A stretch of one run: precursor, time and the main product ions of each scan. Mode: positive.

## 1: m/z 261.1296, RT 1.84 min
261.1271 100
162.9689 19
161.9643 13
249.9010 12
105.0389 12
184.9540 12
219.0952 12
116.1026 10
259.0767 10
103.0130 10

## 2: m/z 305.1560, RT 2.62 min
305.1572 100
303.1558 8
228.9312 6
230.9292 6
245.9344 5
303.1084 5
148.1196 5
264.9118 5
229.0999 5
183.0270 5

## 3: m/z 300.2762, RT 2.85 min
300.2758 100
162.9717 17
140.1414 13
240.9843 8
257.2526 6
133.0672 5
144.9849 5
107.0849 5
182.9758 5
220.0302 5

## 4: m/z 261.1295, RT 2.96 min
183.1331 100
261.1280 62
259.1249 12
242.1868 9
259.0857 7
184.1393 7
184.0301 6
157.1130 6
242.0110 6
200.2516 5

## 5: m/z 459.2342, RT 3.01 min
459.2325 100
358.1045 15
295.1700 13
391.0867 12
289.1790 12
364.1182 11
372.1145 11
287.1147 10
409.1606 10
381.2112 10

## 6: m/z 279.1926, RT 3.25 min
203.1016 100
277.1383 20
240.0645 12
275.0884 10
100.9648 10
258.0753 10
150.0884 10
191.0341 9
250.1687 9
100.0729 9

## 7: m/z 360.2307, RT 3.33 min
315.1733 100
237.1260 38
316.1757 33
360.2304 26
109.1045 9
194.1076 7
311.1796 6
221.0764 6
298.0667 5
317.1762 5

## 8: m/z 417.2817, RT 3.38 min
417.2803 100
396.2668 23
253.1496 23
138.1392 12
414.7720 12
154.0914 11
165.0723 11
352.1597 11
315.1761 11
374.9998 11

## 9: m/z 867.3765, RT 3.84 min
453.1661 100
454.1661 28
437.1921 18
455.1672 18
438.1947 10
454.2665 8
654.4812 8
226.9509 7
97.0244 6
437.0247 6

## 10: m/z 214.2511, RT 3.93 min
214.2521 100
179.0182 14
173.0948 12
142.0616 12
170.0887 11
143.9991 10
162.9718 10
133.0682 9
136.9953 9
151.1018 9

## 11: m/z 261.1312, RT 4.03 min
261.1304 100
259.2809 27
259.1140 18
259.0728 11
214.9230 9
201.1631 8
229.1088 8
217.1551 7
233.1210 7
101.9273 7

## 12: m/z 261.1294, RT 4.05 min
261.1291 100
259.0755 11
237.0730 9
244.1272 8
259.1161 8
247.2751 8
121.1011 7
220.1718 7
134.9783 7
179.9755 6

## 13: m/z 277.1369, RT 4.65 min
277.1347 100
156.0334 7
121.0972 5
147.0256 5
196.1090 5
96.0153 5
130.9968 5
219.1008 5
107.0888 5
275.1055 4

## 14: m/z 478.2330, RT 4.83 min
478.2320 100
393.1491 1
429.1702 1
352.1242 1
476.2959 1
392.1612 1
369.1428 1
353.1346 1
394.0988 1
442.2513 1

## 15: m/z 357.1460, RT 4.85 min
357.1457 100
355.1865 15
313.1819 14
314.1803 8
318.0667 8
162.9640 8
296.1107 8
326.1682 8
341.7455 8
111.0693 7

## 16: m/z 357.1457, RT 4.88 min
357.1449 100
355.1924 19
313.1761 8
314.1819 7
326.1866 6
288.9231 5
325.1812 5
268.1511 4
328.2677 4
193.1557 4

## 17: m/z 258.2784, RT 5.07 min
258.2782 100
256.2568 9
256.3078 8
137.0211 6
103.0720 6
159.0225 6
219.9478 6
133.1005 6
204.1384 6
234.0583 6

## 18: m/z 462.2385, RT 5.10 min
462.2374 100
158.9849 8
437.1213 7
327.9261 6
254.8410 6
357.1644 5
362.8858 5
379.0934 5
432.4648 5
384.8973 5

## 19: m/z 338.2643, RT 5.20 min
338.2656 100
258.2794 14
301.2361 9
261.2827 8
239.1335 8
272.1190 7
293.8889 7
292.9261 7
121.1075 7
150.1026 7

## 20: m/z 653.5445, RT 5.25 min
338.2653 100
363.2627 41
250.1788 38
339.2688 19
476.3473 18
222.1845 12
364.2675 11
251.1819 10
477.3542 10
336.2499 5

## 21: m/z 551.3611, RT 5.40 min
551.3581 100
295.1548 90
263.1291 68
313.1660 32
281.1406 22
296.1619 15
251.1322 14
279.1869 12
264.1314 10
314.1647 7

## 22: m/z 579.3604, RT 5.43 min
301.1716 100
579.3608 47
302.1682 34
559.3887 24
576.4123 22
322.1277 17
577.4041 16
280.1923 15
277.2151 14
189.1653 14

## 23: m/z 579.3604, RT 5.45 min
301.1703 100
579.3535 47
321.1287 39
576.4083 37
302.1758 34
577.4111 28
577.3268 17
177.1057 16
133.0818 15
321.2393 15

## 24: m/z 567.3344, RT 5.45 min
567.3342 100
279.1038 40
535.3018 36
311.1291 23
297.1152 21
233.0949 15
277.1033 13
280.1005 13
428.7462 12
151.0189 11

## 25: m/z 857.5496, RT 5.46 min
301.1735 100
857.5430 73
302.1743 25
579.3608 16
301.2136 11
573.3499 10
711.8801 8
600.4338 8
846.5228 8
231.0830 7

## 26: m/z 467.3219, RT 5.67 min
467.3232 100
465.3113 17
199.1351 10
285.0986 10
441.2168 10
147.0968 10
465.7553 10
270.1434 10
428.0222 10
357.9319 9

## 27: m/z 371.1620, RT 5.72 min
371.1613 100
327.1960 7
329.1967 7
358.0220 4
197.0005 3
328.2014 3
330.1927 3
337.1260 3
70.0032 3
298.8956 3

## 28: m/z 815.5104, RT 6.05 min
815.5114 100
646.7188 12
669.2896 12
570.7438 9
217.1580 9
365.1560 9
439.8712 9
367.3347 9
240.1104 8
371.1610 8

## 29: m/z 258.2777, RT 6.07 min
258.2775 100
256.2983 43
256.2604 6
51.0456 6
207.1716 6
149.1291 5
240.2699 5
227.1040 5
227.0351 4
201.1173 4

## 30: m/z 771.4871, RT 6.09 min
771.4834 100
769.4799 6
297.6989 6
712.3585 6
717.3821 5
323.1383 5
384.1781 5
694.2646 5
202.9899 5
457.9015 5

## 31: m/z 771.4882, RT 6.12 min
771.4819 100
292.2362 5
576.1189 5
220.1035 5
248.2050 5
226.9461 5
325.0800 5
401.1725 5
183.8784 5
187.0307 5

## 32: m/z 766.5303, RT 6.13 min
766.5371 100
311.1053 46
696.8201 44
730.8995 44
735.3617 44
264.1310 43
191.0864 41
673.7549 39
133.0794 38
134.9966 38

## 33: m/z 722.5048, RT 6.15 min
722.4991 100
371.1570 77
719.5049 37
89.0607 35
133.0819 33
155.0268 32
436.2178 31
632.2536 31
641.3596 31
584.3661 30

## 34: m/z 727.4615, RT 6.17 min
727.4599 100
723.5011 5
724.5096 2
646.9727 2
309.9979 2
332.0511 2
724.5822 2
706.4808 2
123.0761 2
228.9795 2

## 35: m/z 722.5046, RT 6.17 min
722.5004 100
247.2044 40
720.4916 36
641.3553 30
578.9906 29
441.3046 27
213.0279 26
230.9172 26
226.9151 25
381.1303 25

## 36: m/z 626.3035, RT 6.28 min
626.3000 100
576.8078 9
149.0292 8
607.2668 8
345.2170 8
422.8816 8
551.3725 8
275.1151 7
344.2119 7
392.9427 7

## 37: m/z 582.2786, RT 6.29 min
582.2748 100
424.8813 12
367.1819 10
163.1472 9
302.1420 9
313.1769 8
329.1662 8
540.1898 7
199.0939 7
487.3430 7

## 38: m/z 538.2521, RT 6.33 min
538.2511 100
409.2948 25
226.9508 17
265.2520 16
420.4418 14
485.2627 14
336.2857 14
214.9142 13
464.1667 13
459.8928 13

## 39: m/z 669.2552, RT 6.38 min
669.2543 100
582.2461 40
567.2227 37
553.2432 32
583.2408 29
533.2208 16
534.2295 16
565.2446 16
535.1992 14
568.2272 12

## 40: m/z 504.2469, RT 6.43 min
504.2479 100
485.3432 25
486.3392 12
502.3715 11
171.0567 9
243.1190 8
359.2004 8
361.2113 7
111.0423 6
112.0471 6

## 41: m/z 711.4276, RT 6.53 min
711.4274 100
707.4832 7
709.4188 6
301.2335 5
636.3201 5
191.1091 5
645.7637 5
270.9850 4
163.1425 4
356.9048 4

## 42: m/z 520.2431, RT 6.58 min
520.2432 100
517.3659 4
436.1559 2
518.2150 2
432.2201 2
457.2118 2
498.2525 2
385.1762 2
203.1093 2
387.1964 2

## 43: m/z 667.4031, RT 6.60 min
667.3999 100
665.4711 5
665.3813 5
106.9509 4
158.9651 4
139.0740 4
594.7510 4
663.4485 4
272.1486 4
463.9005 4

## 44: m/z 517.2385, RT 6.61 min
457.2130 100
517.2422 56
137.1303 24
385.1763 23
407.4872 23
456.2120 22
399.2129 21
425.1929 19
372.9671 19
428.2189 19

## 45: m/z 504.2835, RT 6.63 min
504.2834 100
379.1589 76
397.1682 32
485.3515 30
456.2044 28
502.7801 25
397.4191 24
54.9645 24
171.0348 23
199.0925 23

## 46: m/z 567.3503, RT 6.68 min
567.3478 100
565.3649 9
362.9201 7
385.2010 6
555.7604 6
522.2151 5
373.2096 5
497.1924 5
117.0721 5
270.3153 5

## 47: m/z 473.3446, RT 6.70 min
473.3416 100
471.2773 8
180.0448 7
166.0864 7
401.0086 6
390.6852 6
383.1956 6
123.0781 6
393.1294 6
188.1185 6

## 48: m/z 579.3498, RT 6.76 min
579.3486 100
198.0942 8
467.2166 7
474.2075 7
387.1842 6
258.9301 6
367.3004 6
106.9489 6
135.1171 6
234.1310 6

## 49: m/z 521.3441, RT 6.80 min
521.3382 100
453.1605 10
407.0776 9
458.1569 9
287.2629 8
502.4007 8
423.0820 8
453.0885 8
454.8909 8
132.0369 8

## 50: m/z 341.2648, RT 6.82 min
341.2635 100
106.0842 24
327.2014 10
339.1806 9
279.2231 7
151.0724 6
147.1353 6
336.1617 6
133.0659 6
160.0328 6

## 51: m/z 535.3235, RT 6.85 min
535.3221 100
533.3532 5
533.3112 5
233.0845 5
226.9509 4
533.2368 4
157.1155 4
302.1180 4
527.2056 4
405.4172 4

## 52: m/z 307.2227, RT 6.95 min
307.2231 100
305.1552 13
305.2066 3
269.1498 2
277.0435 2
301.6756 2
151.1092 2
156.0297 2
266.7746 2
191.0099 2

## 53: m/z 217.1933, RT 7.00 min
165.1315 100
121.1035 84
142.9290 75
168.8040 65
91.0545 61
149.1171 61
166.9961 61
178.9919 61
203.1009 61
207.1001 57

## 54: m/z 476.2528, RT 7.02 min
476.2535 100
204.0636 6
377.1941 6
474.4225 6
314.6728 6
288.9224 5
381.2120 5
210.1155 5
408.8595 5
169.0445 5

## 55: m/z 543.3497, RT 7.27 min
543.3483 100
498.2093 12
226.9526 11
342.8816 11
142.0620 10
522.5062 10
157.1010 10
299.1581 9
331.2364 9
462.8444 9

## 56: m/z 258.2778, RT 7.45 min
258.2771 100
256.2696 20
135.1137 15
219.0985 12
243.1180 12
189.1742 12
227.1252 12
166.9832 11
196.9086 10
198.9302 10

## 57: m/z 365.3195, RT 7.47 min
365.3177 100
363.2469 36
159.1134 23
363.1579 17
157.1002 10
226.9519 9
284.1281 7
197.1319 6
208.2443 6
345.6985 6

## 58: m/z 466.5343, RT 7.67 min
466.5320 100
463.7762 10
463.2888 6
424.6850 6
117.0680 6
111.0424 6
321.6700 5
448.3484 5
331.1739 5
283.0455 5

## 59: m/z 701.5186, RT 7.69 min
701.5148 100
226.9521 14
430.9106 12
519.4035 7
697.4166 6
145.1023 5
698.4122 5
697.4730 5
353.2138 5
527.0820 5

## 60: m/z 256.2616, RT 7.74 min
256.2624 100
237.2199 4
189.1601 4
237.1218 3
215.9862 3
158.1474 3
163.0226 3
190.1331 3
135.1193 2
177.1217 2

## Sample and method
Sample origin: Cyanobacteria
MS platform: maXis
Preparation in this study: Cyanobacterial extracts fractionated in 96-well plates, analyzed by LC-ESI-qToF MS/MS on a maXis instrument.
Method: LC-ESI-qToF MS/MS, maXis
Dataset: Cyanobacteria
